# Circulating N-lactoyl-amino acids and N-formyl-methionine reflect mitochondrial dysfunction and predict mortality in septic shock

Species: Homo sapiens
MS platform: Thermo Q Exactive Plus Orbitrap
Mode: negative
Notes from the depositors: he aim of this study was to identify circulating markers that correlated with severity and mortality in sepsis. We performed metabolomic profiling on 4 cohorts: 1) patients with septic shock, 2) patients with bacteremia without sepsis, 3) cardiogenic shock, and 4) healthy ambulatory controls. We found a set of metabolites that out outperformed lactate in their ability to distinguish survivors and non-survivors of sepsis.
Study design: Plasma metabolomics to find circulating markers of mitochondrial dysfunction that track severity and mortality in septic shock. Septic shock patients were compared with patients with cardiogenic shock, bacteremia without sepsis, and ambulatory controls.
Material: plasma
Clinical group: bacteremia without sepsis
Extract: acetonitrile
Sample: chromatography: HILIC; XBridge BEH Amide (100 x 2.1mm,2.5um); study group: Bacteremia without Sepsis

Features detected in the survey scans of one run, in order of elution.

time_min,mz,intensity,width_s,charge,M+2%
1.95,187.097,4.1e4,21,-,-
1.95,136.991,3.9e4,18,-,-
1.95,120.057,3.7e4,52,-,-
1.95,578.306,2.8e4,32,-,-
1.97,155.033,7.4e4,15,-,-
1.97,197.022,6.7e4,9,-,-
1.97,271.094,4.9e4,12,-,-
1.97,143.035,4.5e4,16,-,-
1.97,166.984,4.2e4,42,-,-
1.97,196.994,4.1e4,21,-,-
1.97,160.106,4.0e4,29,-,-
1.97,197.118,3.8e4,21,-,-
1.97,636.388,3.6e4,12,-,-
1.97,253.069,3.3e4,13,-,-
1.97,113.097,3.1e4,17,-,-
1.97,227.129,2.9e4,30,-,-
1.97,154.947,2.7e4,19,-,-
1.97,294.179,2.6e4,18,-,-
1.97,634.373,2.4e4,12,-,-
1.97,173.957,2.4e4,12,-,-
1.99,168.053,4.6e5,19,1,-
1.99,140.047,3.1e5,21,-,-
1.99,222.040,2.1e5,12,-,-
1.99,172.958,1.8e5,36,-,-
1.99,122.036,1.4e5,21,-,-
1.99,221.067,1.2e5,13,-,-
1.99,242.176,9.9e4,21,-,-
1.99,200.129,8.9e4,27,-,-
1.99,127.076,6.1e4,21,-,-
1.99,197.093,4.7e4,19,-,-
1.99,115.082,4.3e4,11,-,-
1.99,123.056,3.9e4,51,-,-
1.99,96.978,3.1e4,38,-,-
1.99,204.029,2.5e4,6,-,-
1.99,215.994,2.4e4,21,-,-
1.99,186.063,2.3e4,7,-,-
1.99,82.041,2.3e4,28,-,-
2.01,179.035,1.7e5,21,1,-
2.01,224.037,7.5e4,11,-,-
2.01,284.100,6.5e4,15,-,-
2.01,134.047,3.8e4,40,-,-
2.01,143.915,3.2e4,34,-,-
2.01,142.087,3.1e4,19,-,-
2.01,147.045,2.8e4,17,-,-
2.01,172.040,2.6e4,19,-,-
2.01,128.010,2.4e4,10,-,-
2.01,163.051,2.3e4,7,-,-
2.01,114.056,2.3e4,11,-,-
2.03,165.056,4.5e5,19,1,-
2.03,125.036,9.8e4,21,-,-
2.03,174.040,3.1e4,11,-,-
2.03,187.051,3.0e4,15,-,-
2.03,217.144,2.7e4,26,-,-
2.05,198.113,1.1e5,30,-,-
2.05,610.373,8.8e4,16,1,-
2.05,249.994,7.6e4,6,-,-
2.05,251.992,7.3e4,6,-,-
2.05,215.092,2.8e4,23,-,-
2.05,187.061,2.5e4,32,-,-
2.05,100.041,2.3e4,46,-,-
2.07,159.103,3.8e5,30,-,-
2.07,95.025,1.7e5,121,-,-
2.07,115.036,1.1e5,16,-,-
2.07,432.993,4.5e4,7,-,-
2.07,434.991,3.8e4,7,-,-
2.07,102.010,3.0e4,46,-,-
2.07,883.535,2.7e4,10,-,-
2.07,225.020,2.5e4,18,-,-
2.07,240.972,2.3e4,5,-,-
2.07,141.031,2.2e4,5,-,-
2.09,885.549,1.2e5,10,1,19
2.09,114.936,4.5e4,24,-,-
2.09,165.894,3.4e4,12,-,-
2.09,163.896,3.1e4,12,-,-
2.09,242.970,2.8e4,6,-,-
2.11,265.989,2.9e5,15,-,-
2.11,181.842,5.5e4,10,-,-
2.11,857.519,4.6e4,10,1,-
2.11,183.030,4.5e4,10,-,-
2.11,600.270,4.2e4,15,-,-
2.11,132.996,4.1e4,17,-,-
2.11,622.252,3.8e4,13,-,-
2.11,167.851,3.7e4,13,-,-
2.11,871.690,3.5e4,42,-,-
2.11,303.681,3.2e4,10,-,-
2.11,225.113,2.9e4,29,-,-
2.11,146.969,2.9e4,13,-,-
2.11,192.103,2.8e4,44,-,-
2.11,138.875,2.5e4,11,-,-
2.11,108.020,2.5e4,36,-,-
2.11,99.926,2.2e4,35,-,-
2.13,178.844,5.0e5,10,-,-
2.13,267.987,3.0e5,13,-,-
2.13,189.004,2.2e5,11,-,-
2.13,337.004,2.1e5,11,1,92
2.13,574.252,1.8e5,13,1,93
2.13,182.825,9.5e4,10,-,-
2.13,253.967,8.2e4,11,-,-
2.13,255.965,7.9e4,11,-,-
2.13,249.977,6.8e4,12,-,-
2.13,179.844,5.8e4,11,-,-
2.13,247.979,5.8e4,12,-,-
2.13,534.947,5.7e4,10,-,-
2.13,169.849,5.4e4,17,-,-
2.13,270.928,5.3e4,7,-,-
2.13,532.949,5.1e4,8,-,-
2.13,268.930,4.9e4,8,-,-
2.13,184.823,4.6e4,8,-,-
2.13,317.099,4.5e4,13,-,-
2.13,267.099,4.1e4,6,-,-
2.13,228.954,3.1e4,10,-,-
2.13,301.683,3.0e4,8,-,-
2.13,244.931,2.9e4,40,-,-
2.13,415.054,2.8e4,12,-,-
2.13,564.330,2.6e4,24,-,-
2.13,181.928,2.6e4,5,-,-
2.13,201.113,2.4e4,32,-,-
2.13,160.843,2.4e4,5,-,-
2.15,140.919,7.8e5,15,-,-
2.15,89.025,5.5e5,73,-,-
2.15,180.842,5.2e5,10,-,-
2.15,115.004,3.9e5,12,-,-
2.15,161.009,7.3e4,12,-,-
2.15,222.765,6.3e4,13,-,-
2.15,224.763,5.6e4,15,-,-
2.15,600.246,4.4e4,11,-,-
2.15,598.252,4.2e4,12,-,-
2.15,602.264,4.1e4,13,-,-
2.15,78.921,3.5e4,11,-,-
2.15,118.911,3.5e4,13,-,-
2.15,176.850,2.9e4,8,-,-
2.15,158.989,2.8e4,49,-,-
2.15,220.767,2.7e4,12,-,-
2.15,175.061,2.5e4,17,-,-
2.15,160.922,2.4e4,8,-,-
2.17,151.040,1.9e5,23,-,-
2.17,861.550,6.1e4,10,1,-
2.17,541.334,5.0e4,24,-,-
2.17,264.988,4.6e4,8,-,-
2.17,226.956,3.4e4,8,-,-
2.17,122.000,2.8e4,46,-,-
2.17,508.339,2.7e4,11,-,-
2.17,248.768,2.3e4,7,-,-
2.19,230.977,2.9e5,10,-,-
2.19,833.519,5.0e4,11,1,-
2.19,257.078,4.9e4,13,-,-
2.19,835.534,4.2e4,10,-,-
2.19,624.249,4.1e4,11,-,-
2.19,162.920,2.3e4,8,-,-
2.21,232.975,3.2e5,10,1,-
2.21,562.334,8.9e4,25,-,-
2.21,73.997,5.4e4,16,-,-
2.21,539.337,5.4e4,28,-,-
2.21,156.001,4.6e4,52,-,-
2.21,262.990,4.1e4,11,-,-
2.21,417.052,2.6e4,10,-,-
2.23,585.331,1.9e5,27,1,-
2.23,197.057,1.8e5,13,-,-
2.23,194.057,1.1e5,12,-,-
2.23,124.040,6.1e4,19,-,-
2.23,584.357,5.5e4,29,-,-
2.23,504.308,4.6e4,22,-,-
2.23,152.049,4.0e4,10,-,-
2.23,566.365,3.4e4,27,-,-
2.23,132.900,2.4e4,15,-,-
2.23,182.926,2.3e4,11,-,-
2.25,111.020,3.5e5,12,-,-
2.25,253.083,9.1e4,10,-,-
2.25,604.326,7.6e4,32,-,-
2.25,140.987,7.2e4,19,-,-
2.25,528.310,5.4e4,30,-,-
2.25,435.252,4.1e4,29,-,-
2.25,319.005,3.6e4,8,-,-
2.25,78.959,3.0e4,15,-,-
2.25,74.033,2.8e4,32,-,-
2.25,644.357,2.6e4,8,-,-
2.25,588.331,2.4e4,23,-,-
2.25,158.912,2.3e4,8,-,-
2.25,154.014,2.3e4,12,-,-
2.27,581.365,5.2e5,28,-,-
2.27,254.623,2.6e5,22,2,-
2.27,113.036,1.1e5,15,-,-
2.27,105.038,9.6e4,24,-,-
2.27,187.028,9.5e4,11,-,-
2.27,622.373,4.2e4,10,-,-
2.27,558.332,4.1e4,30,-,-
2.27,321.002,3.3e4,5,-,-
2.27,587.347,3.1e4,26,-,-
2.27,115.015,2.5e4,30,-,-
2.27,109.054,2.4e4,10,-,-
2.29,600.331,1.6e5,26,-,-
2.29,142.020,1.5e5,58,-,-
2.29,106.044,1.2e5,16,-,-
2.29,353.161,5.6e4,32,-,-
2.29,449.255,5.3e4,30,-,-
2.29,139.051,4.4e4,18,-,-
2.29,311.223,3.9e4,26,-,-
2.29,178.815,3.3e4,13,-,-
2.29,583.316,2.9e4,21,-,-
2.29,189.025,2.7e4,8,-,-
